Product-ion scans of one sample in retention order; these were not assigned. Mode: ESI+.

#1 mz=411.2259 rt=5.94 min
181.0381 607
227.0565 624
245.2393 660
249.1414 910
269.0325 892
275.0663 767
279.2345 999
298.2767 749
301.1745 767
301.2263 839
310.1345 928
327.9147 857
343.1285 785
363.7309 821
366.1720 749
384.7166 803
395.2342 749
409.1562 749

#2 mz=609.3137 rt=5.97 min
135.0836 577
137.0989 661
140.0746 591
215.0784 675
224.9112 563
243.1430 759
268.1615 605
311.1306 619
312.2023 605
318.3514 633
335.1844 521
337.1002 999
411.2160 535
459.2177 717
564.3830 535
571.3979 549
606.4310 633
607.3320 605

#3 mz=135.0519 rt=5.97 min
134.1137 367
135.0536 999

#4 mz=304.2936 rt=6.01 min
91.0529 938
172.0370 999
185.1289 816
192.1430 775
212.2405 714
221.0567 673
229.0886 877
231.0630 550
281.9084 184
284.2928 816

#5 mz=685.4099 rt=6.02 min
97.0669 785
197.1048 685
226.1159 799
249.1542 685
325.1276 657
341.2057 685
441.2367 757
476.3458 657
485.0427 771
486.3147 685
493.2787 714
524.3154 757
547.1964 714
556.3599 671
654.9012 671
665.4254 970
672.3746 685
685.4187 999

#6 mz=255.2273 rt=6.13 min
97.0667 851
105.0362 759
126.0647 833
146.0661 666
163.0718 943
167.1483 518
185.1501 574
187.9855 555
193.1564 870
199.1682 906
219.2090 943
220.2106 555
221.2011 537
225.1288 999
235.0427 684
237.2418 777
253.0961 629
255.2301 777

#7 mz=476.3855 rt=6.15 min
107.0530 112
120.0967 117
122.8409 107
173.1297 109
283.2609 276
284.2662 200
288.2153 112
318.2339 132
327.2766 109
358.2020 147
370.1584 129
384.8059 127
387.1503 124
392.1692 122
435.0907 114
459.2812 147
473.7335 109
476.3922 999

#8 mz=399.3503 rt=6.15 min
95.0858 219
121.1000 111
122.1118 129
140.0839 97
199.0175 115
235.8797 106
281.2470 142
282.2522 97
282.2790 95
287.1587 95
296.2940 999
297.2959 282
298.2831 99
344.6660 113
352.2003 97
357.1423 235
381.2145 120
392.7369 104

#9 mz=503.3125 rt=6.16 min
135.0904 401
149.1347 376
179.1068 478
203.1438 410
254.0756 401
283.2563 452
293.2106 393
301.1016 384
345.0467 410
375.1841 427
403.2350 435
405.1805 393
422.2383 393
472.1839 384
481.3011 393
485.2434 427
501.4004 444
503.3163 999

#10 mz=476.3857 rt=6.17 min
160.9240 364
240.9890 418
246.2003 441
253.1789 434
259.9951 372
277.0041 356
283.2666 643
284.2716 333
351.1336 999
352.1261 387
386.7258 379
405.1617 898
410.1726 341
429.1703 379
429.6574 348
433.1837 364
433.2251 348
437.1321 395

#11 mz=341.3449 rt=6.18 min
83.9497 636
105.0360 853
123.9620 545
163.0744 999
169.0919 726
178.0326 763
202.1043 527
237.1718 581
283.2801 581
295.1021 636
296.3002 726
308.0874 708
323.2461 599
326.1403 690
338.9629 563
339.1791 818
339.2070 690
339.2451 818

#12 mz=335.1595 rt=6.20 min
127.0770 422
145.0507 755
146.1458 866
149.0450 821
167.8879 466
195.1201 866
232.0471 999
234.0068 777
253.2042 621
271.7751 488
305.3684 821
310.1624 688
316.1818 710
316.2243 155
333.1940 777
333.3431 600
335.1553 910

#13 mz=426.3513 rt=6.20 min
121.9998 259
137.0593 389
143.0489 259
199.1385 313
219.0900 305
270.1501 389
285.0381 313
307.2617 579
308.2655 374
311.0920 305
315.1563 381
355.2703 267
357.1429 938
359.1259 328
369.6689 313
410.3527 259
424.3558 397
426.3558 999

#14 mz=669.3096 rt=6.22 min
101.1085 170
115.9500 174
119.0871 174
151.1128 185
155.0677 174
173.0960 197
287.0345 170
331.1849 216
355.1512 463
357.1451 999
358.1527 231
375.1502 185
448.3011 177
460.2552 201
504.3651 174
592.0880 262
607.6429 212
667.3266 185

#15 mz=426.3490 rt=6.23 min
109.1100 398
147.9828 328
148.9844 359
174.9813 351
192.1127 421
253.2203 343
278.7960 500
307.2585 445
357.1436 999
361.2038 359
369.1452 703
371.2668 343
385.2324 375
392.1503 351
403.2039 343
410.1678 367
415.3111 359
424.3522 336

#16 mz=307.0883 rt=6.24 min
95.0481 452
105.0338 436
107.0822 349
121.0676 389
130.0744 357
163.0747 999
164.0788 317
177.1285 396
219.1466 357
240.0962 301
264.1650 333
269.1343 341
271.1724 317
275.2022 301
288.2332 349
291.2050 365
305.1420 468
305.2892 412

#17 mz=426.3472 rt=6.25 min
120.1037 525
141.0661 678
225.1029 678
227.1080 880
239.9760 440
240.9698 440
293.1810 508
304.3718 880
307.2618 796
308.2663 609
335.0832 678
341.9383 745
357.1548 999
357.2547 491
358.1474 711
359.7419 711
381.2625 542
410.1683 576

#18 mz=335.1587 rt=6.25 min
100.8526 551
112.1455 999
135.0515 603
182.8937 500
185.1346 740
217.9314 827
224.0827 637
239.1627 534
247.2450 517
253.2183 740
255.2580 500
269.2258 413
271.2346 379
277.1802 568
293.6924 879
312.2277 534
333.1811 723
335.1634 465

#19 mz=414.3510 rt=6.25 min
121.9429 194
168.1515 250
195.1707 194
209.0504 204
218.9551 296
265.1234 306
271.1626 255
295.2616 907
296.2698 423
298.1777 265
366.2452 209
369.1648 214
370.1981 214
373.1642 204
397.2597 199
412.2388 229
412.7845 224
414.3571 999

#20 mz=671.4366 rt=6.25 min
77.0862 170
136.9152 194
203.1076 178
249.1357 178
262.0729 182
315.0370 186
320.3049 174
334.0457 254
337.1089 170
337.2428 182
344.9074 206
356.1651 174
357.1469 999
359.1540 357
376.2078 186
402.2379 174
524.2661 186
671.4431 500

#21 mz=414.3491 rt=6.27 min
95.0848 678
105.0711 945
107.0902 714
109.0081 767
119.0870 999
174.0609 714
192.9909 678
209.0529 767
241.1022 927
295.2560 874
296.2589 678
349.1967 892
357.1712 696
358.1573 589
360.2963 731
387.1526 874
397.2866 731
412.3153 785

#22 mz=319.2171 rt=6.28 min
95.0460 576
137.1573 341
191.0190 529
224.1746 400
229.1759 470
245.9318 212
254.1680 212
274.1856 470
284.2054 423
299.3019 259
302.2151 635
312.2376 223
313.2055 247
315.3119 635
317.2007 999

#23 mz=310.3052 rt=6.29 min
107.0862 681
128.8378 666
155.0106 681
159.0108 575
213.0547 696
224.1002 590
225.1084 514
225.2787 560
237.1995 621
242.8205 772
249.2201 651
277.2096 590
280.3023 999
281.3073 545
292.2992 817
293.2202 757
293.2759 681
293.2997 575

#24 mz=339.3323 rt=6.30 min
98.0558 77
112.1032 109
113.1001 92
134.0977 117
139.1270 141
143.0894 97
193.0877 121
221.1573 94
221.7911 74
292.2747 107
295.3096 191
296.3173 104
308.3217 126
321.3203 107
336.7790 97
337.1056 682
337.2336 144
339.3372 999

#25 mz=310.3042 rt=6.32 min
133.0993 201
140.9665 225
157.9985 206
161.0654 211
171.0100 201
198.0924 245
217.2000 152
237.1412 176
257.2234 152
261.1357 162
277.2129 166
279.1881 206
280.2953 220
283.1797 245
285.1525 176
292.2985 166
295.2219 220
310.3080 999

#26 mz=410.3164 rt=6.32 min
139.1106 369
159.0786 239
277.0075 376
281.2404 326
295.2670 268
306.2179 246
333.1690 362
334.3253 253
346.4018 130
357.9164 376
369.1543 420
371.1652 340
393.3058 195
405.1584 376
408.3034 369
408.3476 130
408.7137 304
410.3222 999

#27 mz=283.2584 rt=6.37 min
111.1191 224
123.1192 168
137.1270 178
147.1171 204
193.9681 270
206.8972 51
209.0557 87
215.1982 173
243.2765 178
245.2269 245
247.1380 199
249.9338 127
279.3011 224
281.1769 235
283.2621 999

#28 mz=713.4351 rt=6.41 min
95.0459 228
131.0816 238
147.1291 284
213.0458 249
251.0077 238
271.1716 289
301.1571 238
350.2311 243
371.1672 355
515.2350 233
520.2619 249
589.7213 259
593.3276 243
681.4099 243
692.4269 294
709.3832 375
711.4117 325
713.4396 999

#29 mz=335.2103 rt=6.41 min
119.0826 488
207.8028 588
213.2346 999
222.1823 422
236.9724 477
261.1837 333
277.2093 366
280.1764 267
281.0066 511
297.2050 300
315.1916 422
317.2018 389
326.7154 422
332.3274 899
333.1541 500
333.2013 577
333.2413 255
333.3293 711

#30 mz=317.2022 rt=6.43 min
105.0323 528
149.0578 999
150.0611 428
155.9709 200
220.0337 485
226.9574 571
250.1822 628
277.1761 542
279.2377 728
280.1997 585
295.0609 428
313.7656 314
315.0042 143
315.1526 457
315.2215 514

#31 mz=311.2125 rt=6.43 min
89.8772 194
127.1241 265
135.0465 211
167.1022 221
188.1768 178
248.2122 308
259.9307 189
265.1712 297
268.2037 92
281.2167 184
282.3126 76
293.1801 146
295.0984 146
309.1396 205
309.1641 157
311.2168 999

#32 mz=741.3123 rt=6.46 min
105.0260 61
142.9396 112
165.0962 53
167.0481 55
241.1296 51
307.1514 67
365.1349 88
365.1743 57
387.9513 53
399.1219 79
399.1807 999
400.1794 159
483.3905 51
520.3432 58
556.3024 60
569.3248 56
590.2816 53
739.3780 63

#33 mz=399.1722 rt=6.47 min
141.0443 152
142.9392 144
163.0759 194
196.0384 163
207.1719 124
213.8772 190
266.1994 171
283.1624 187
283.2614 703
296.3030 136
297.2733 183
319.2324 155
341.1586 140
351.2820 109
388.1865 163
389.0144 136
397.3217 97
399.1738 999

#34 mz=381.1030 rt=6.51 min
119.8352 274
148.0842 901
241.8350 901
279.2277 999
297.2462 784
326.1616 862
329.2422 548
341.0987 685
362.6914 842
377.3425 196
378.1510 196
379.1541 588
379.2784 588

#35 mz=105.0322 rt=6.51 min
98.7665 217
105.0344 999

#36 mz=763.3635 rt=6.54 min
133.0994 67
146.9837 95
163.0774 51
212.1262 54
221.0621 51
244.1716 62
250.1512 51
321.1401 55
331.8336 57
341.2639 293
365.1352 201
366.1380 72
421.2295 999
422.2356 299
423.2422 84
467.2158 55
541.2720 63
683.3918 53

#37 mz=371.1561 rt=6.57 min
140.1477 262
173.1195 296
186.1349 276
239.1776 262
241.2228 283
261.1132 255
283.2199 296
283.2638 999
284.2693 255
327.1980 317
328.1973 455
329.1967 531
330.1822 372
347.2061 393
354.3370 241
356.3104 248
369.1986 248
369.2292 531

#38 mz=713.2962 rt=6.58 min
143.8284 77
205.1176 77
247.2039 82
270.1503 77
283.2032 91
290.1959 100
310.8255 79
365.1365 999
366.1389 420
367.1417 180
368.1394 235
368.7628 82
371.1599 582
372.1604 177
417.3781 77
439.1570 96
711.4083 153
711.4479 77

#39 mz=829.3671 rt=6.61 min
151.0663 178
179.8805 178
195.0564 247
260.1590 174
283.2642 206
297.2737 226
307.3126 158
371.2246 158
407.2746 158
428.3962 154
487.2322 999
489.2391 182
502.4137 162
504.2969 445
575.3399 186
687.3414 190
826.5701 255
827.5916 158

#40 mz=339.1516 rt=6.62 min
126.0181 265
142.9371 337
149.0961 284
158.9531 172
173.0697 245
177.0143 185
184.2308 265
185.1342 218
221.1098 258
238.0400 238
273.1320 132
285.9933 119
308.7970 377
311.2923 192
315.7397 265
323.2568 185
324.3205 390
337.1029 999

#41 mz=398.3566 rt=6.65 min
191.0105 383
199.1244 581
255.2382 349
269.9832 407
301.1376 720
309.2685 511
309.3006 430
310.3003 999
320.2861 372
353.2173 395
356.2462 372
357.1634 360
368.2885 569
369.7414 476
375.2152 476
382.3309 407
388.7714 511
395.2294 349

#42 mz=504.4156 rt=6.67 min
119.0870 482
215.0639 386
238.1628 386
247.1380 412
311.2952 999
313.2839 946
324.3218 596
327.2699 447
339.1058 500
408.3354 552
414.3986 421
460.1566 561
460.1865 552
469.1964 429
494.7383 464
501.3112 587
501.3699 412
501.7086 403

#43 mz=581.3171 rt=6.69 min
125.0992 93
143.1084 133
293.1565 100
301.1403 999
302.1447 176
307.1449 90
317.1666 90
321.2096 88
339.1865 95
372.6945 119
433.2375 95
487.4299 128
531.2056 100
543.3757 88
561.4083 88
571.5313 93
579.3024 95
579.4109 112

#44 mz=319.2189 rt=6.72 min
82.0133 183
105.0710 632
121.1242 183
148.0940 489
185.0719 774
209.1046 693
219.0076 469
227.2815 795
245.0710 835
263.1141 999
272.1263 571
277.2028 672
301.1296 550
303.2020 713
307.9267 795
317.2173 835

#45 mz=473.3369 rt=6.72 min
156.9843 677
179.0884 711
211.9318 796
257.0700 610
273.1846 762
325.8419 626
326.2193 999
339.1539 745
340.1732 728
343.2268 576
350.7082 863
361.2224 592
429.3232 576
432.1155 592
454.1944 660
467.2540 914
471.3175 576
471.3501 880

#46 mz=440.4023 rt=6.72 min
80.0284 122
85.9178 157
121.0936 144
151.1078 169
225.1680 138
254.2218 166
259.9950 122
279.2412 132
283.2614 269
284.2725 150
293.0951 125
301.1573 122
308.3390 128
367.3803 147
371.1638 335
374.1636 128
389.1814 185
440.4081 999

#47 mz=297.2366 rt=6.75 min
84.8951 212
139.1034 191
167.1435 243
169.1185 259
169.1585 243
170.1598 228
182.2021 233
183.1367 383
184.1362 336
238.2211 238
239.2267 233
251.2349 212
252.2451 223
257.2478 274
279.2299 300
282.0519 233
295.3311 254
297.2407 999

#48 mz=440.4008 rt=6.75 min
95.0887 645
123.9376 691
125.0747 922
151.1420 569
153.0911 507
297.2497 538
311.2957 691
320.8885 538
323.3032 676
326.2372 630
340.3199 538
353.8611 999
371.1749 553
371.7037 691
372.1835 599
385.1929 584
400.0643 630
423.2741 722

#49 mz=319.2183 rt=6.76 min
139.0449 612
139.0754 741
146.1628 532
163.0367 596
190.8321 693
204.9381 596
208.1733 580
212.1957 596
231.0479 693
233.0793 177
261.8374 660
304.8229 387
305.2783 483
315.9911 387
317.1455 741
317.2100 999

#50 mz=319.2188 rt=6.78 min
94.0379 999
191.0577 803
215.1196 956
221.1841 500
279.2150 803
279.7340 890
317.2058 630

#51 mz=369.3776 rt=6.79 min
81.0771 349
96.9396 396
120.0883 381
137.8810 412
144.0936 349
195.1343 341
267.7091 325
291.7919 388
320.7143 373
321.1600 333
323.7798 341
324.3275 999
327.2343 317
345.2029 404
353.3040 333
354.3036 404
366.8622 349
367.1809 420

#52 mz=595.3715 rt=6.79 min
127.0377 311
198.8945 331
217.0653 304
231.1176 377
262.1049 357
303.1257 351
331.1712 556
332.1799 371
411.2045 331
466.3344 311
509.2740 999
510.2584 318
510.2954 483
517.3679 655
518.3782 622
519.3871 351
560.4144 509
591.4686 311

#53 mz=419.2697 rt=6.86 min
114.0947 199
185.1015 259
245.1642 173
246.8499 199
292.7030 182
305.2151 199
313.2947 221
333.1656 182
334.8198 199
364.1519 177
372.9360 195
380.2285 199
387.7514 182
391.1450 246
391.8933 203
416.3725 588
417.1943 195
417.3734 999

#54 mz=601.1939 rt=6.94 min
165.0964 661
210.1103 749
222.1409 661
226.1547 588
233.0773 617
265.1617 617
297.1674 705
341.2202 617
365.1405 940
376.8557 926
379.7785 764
411.2806 735
415.2580 837
441.2155 690
466.3939 661
467.7962 749
547.1867 602
598.4655 999

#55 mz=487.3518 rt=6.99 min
108.1160 45
175.0280 42
187.1023 34
277.1789 48
285.2760 35
286.2416 40
299.0670 40
310.1898 38
332.2350 34
351.2480 38
399.1960 35
406.0330 38
438.2219 38
453.2563 57
465.3617 42
485.2735 37
485.3392 56
487.3575 999

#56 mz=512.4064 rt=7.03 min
117.0883 155
161.1156 175
178.1133 162
221.1360 242
245.1391 265
257.2465 381
259.2570 168
301.2754 284
302.2838 204
310.1935 142
327.1951 346
339.2371 145
353.7070 142
407.3335 259
484.8749 152
495.3849 999
496.3913 427
510.4252 145

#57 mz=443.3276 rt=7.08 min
113.0322 28
113.1211 29
227.0683 28
234.7532 32
235.1467 38
259.2476 25
265.1615 26
267.0088 25
270.2906 31
325.3116 84
351.2039 26
385.1603 24
398.8508 28
401.1516 24
422.1689 27
432.1520 32
441.5162 25
443.3321 999

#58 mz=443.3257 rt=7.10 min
121.1110 666
183.8202 729
189.1610 698
223.9152 587
232.1228 634
235.2475 824
236.9386 555
293.1528 713
294.2818 698
299.2586 666
300.2665 999
302.0522 618
311.3060 571
325.3061 666
328.3795 587
351.6852 618
382.1751 682
420.8491 745

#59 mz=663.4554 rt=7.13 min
133.9848 415
135.0506 423
210.9913 392
294.1662 369
321.2517 415
325.2004 983
339.2477 584
349.9261 400
351.2489 892
365.1346 999
366.1360 507
433.7640 400
497.3672 369
500.3590 361
506.8667 392
543.4827 400
614.3779 369
660.0659 392

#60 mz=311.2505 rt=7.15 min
109.1016 728
124.0308 628
136.1290 599
137.1363 500
191.1786 614
193.1651 585
197.1355 471
219.2169 585
221.2224 471
237.2086 542
239.2361 585
247.1350 471
271.1063 542
273.2374 557
276.1501 671
293.8658 485
309.1312 999
309.2449 500

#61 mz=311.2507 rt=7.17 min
115.8770 561
126.0984 789
133.1038 736
156.0605 631
220.8789 999
221.2370 789
231.0204 771
235.8280 684
241.1948 806
241.7546 859
249.2419 561
258.0122 754
265.2362 806
279.1613 771
287.1960 561
293.2447 596
309.1422 824
309.6719 561

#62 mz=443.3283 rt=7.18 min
129.0816 26
153.8726 28
155.0872 24
157.1313 32
197.1157 26
277.2589 26
323.8579 25
325.3127 120
326.3163 33
339.2557 28
349.1553 27
363.2296 30
403.1032 24
420.0981 30
423.0649 28
426.4203 33
441.1272 33
443.3340 999

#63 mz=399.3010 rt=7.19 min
102.0873 212
156.0330 244
169.0891 223
175.1547 239
259.1386 374
267.9136 239
287.3544 261
307.1969 261
311.2287 239
311.2954 999
315.3610 310
332.3951 228
333.1212 228
333.2556 217
365.2314 239
371.1280 282
371.7648 255
397.2854 488

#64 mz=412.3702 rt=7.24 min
111.0414 223
128.0143 316
128.0684 233
133.0992 280
157.1015 217
257.1209 223
262.8364 197
263.1366 197
283.1660 238
301.1053 280
305.1631 212
311.2950 999
312.2896 295
327.1905 202
383.2538 248
395.3250 202
396.3664 238
410.2679 254

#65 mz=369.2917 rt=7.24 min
138.1519 563
177.0618 254
211.0893 981
221.7583 963
232.1441 745
257.1912 763
280.1631 509
297.1570 599
324.3786 690
325.3354 563
326.0826 817
329.1756 799
330.3844 182
333.8556 327
354.3746 999
356.3589 327
367.1397 599
367.2791 690

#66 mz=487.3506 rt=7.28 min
164.9223 26
235.0275 46
259.7475 45
277.1758 34
337.2349 39
354.2874 32
357.2231 32
363.9277 26
377.2647 40
392.8827 26
452.8373 32
453.1762 32
464.7526 38
468.2130 37
471.5048 26
485.0897 33
485.7211 50
487.3578 999

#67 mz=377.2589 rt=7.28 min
135.0463 394
177.1040 515
184.0333 439
195.1230 999
196.1303 500
219.7825 257
225.1079 409
227.1251 333
275.2473 591
277.2122 727
280.0295 439
332.2098 787
355.2584 863
356.7004 787
363.3052 545
372.1906 621
375.2627 772
375.3150 439

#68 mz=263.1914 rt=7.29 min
135.0556 53
150.9265 265
188.0320 278
219.2134 192
242.1071 238
245.2281 265
261.1059 999
261.1531 199

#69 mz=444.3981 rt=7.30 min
122.1029 26
126.1049 39
185.9363 30
192.9435 27
293.0536 31
311.2925 291
312.2959 82
312.6873 28
350.1487 28
353.6658 34
378.2585 28
401.2030 26
405.4680 25
410.1908 37
417.7960 25
424.3223 33
432.7562 28
444.4039 999

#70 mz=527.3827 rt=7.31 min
159.1761 749
187.9637 768
191.1864 768
262.8070 787
311.2951 826
318.2621 999
373.0780 749
409.3084 845
413.2639 941
418.4105 941
421.8210 902
425.3684 883
427.2217 961
451.1700 883
451.3096 768
461.3348 826
512.3486 749
525.3718 787

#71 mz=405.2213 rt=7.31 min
130.9516 252
180.7780 181
182.0246 271
276.8809 304
324.7465 257
325.2699 999
325.3206 209
326.3122 181
332.9539 185
337.1109 214
337.1837 271
349.2777 224
364.2010 233
365.7372 247
385.3329 276
403.2771 266
403.3427 190
403.3986 209

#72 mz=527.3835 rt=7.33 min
93.0694 168
144.0910 123
203.1439 132
204.1892 135
211.1153 123
274.1986 135
311.2499 156
322.2697 141
324.1876 135
328.3327 198
371.2585 147
419.4825 171
446.9445 171
451.3152 129
493.3488 180
493.3930 123
509.4090 237
527.3899 999

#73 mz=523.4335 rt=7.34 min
86.0008 409
95.0498 418
133.0325 427
145.1225 518
209.1390 372
273.1768 999
287.1993 381
318.2625 418
330.2433 427
334.2812 427
353.2434 527
363.2488 381
368.2313 409
384.2324 445
406.3266 418
432.0739 436
480.2061 399
481.2709 409

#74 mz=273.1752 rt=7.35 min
103.0770 480
151.1320 274
152.1393 343
212.1952 333
212.2416 362
228.1585 460
230.2165 999
231.2259 392
232.2227 284
235.1680 362
247.2253 519

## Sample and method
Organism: Homo sapiens
Mass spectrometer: maXis
Study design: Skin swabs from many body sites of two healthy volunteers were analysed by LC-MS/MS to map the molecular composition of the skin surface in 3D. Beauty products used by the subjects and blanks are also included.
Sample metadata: clinical group: healthy; material: skin swab; extract: ethanol-water (1:1); method: electrospray ionization (positive), C18 reverse phase, maXis Impact
Data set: 3D molecular analysis of skin surface -man -Woman. MS/MS Data
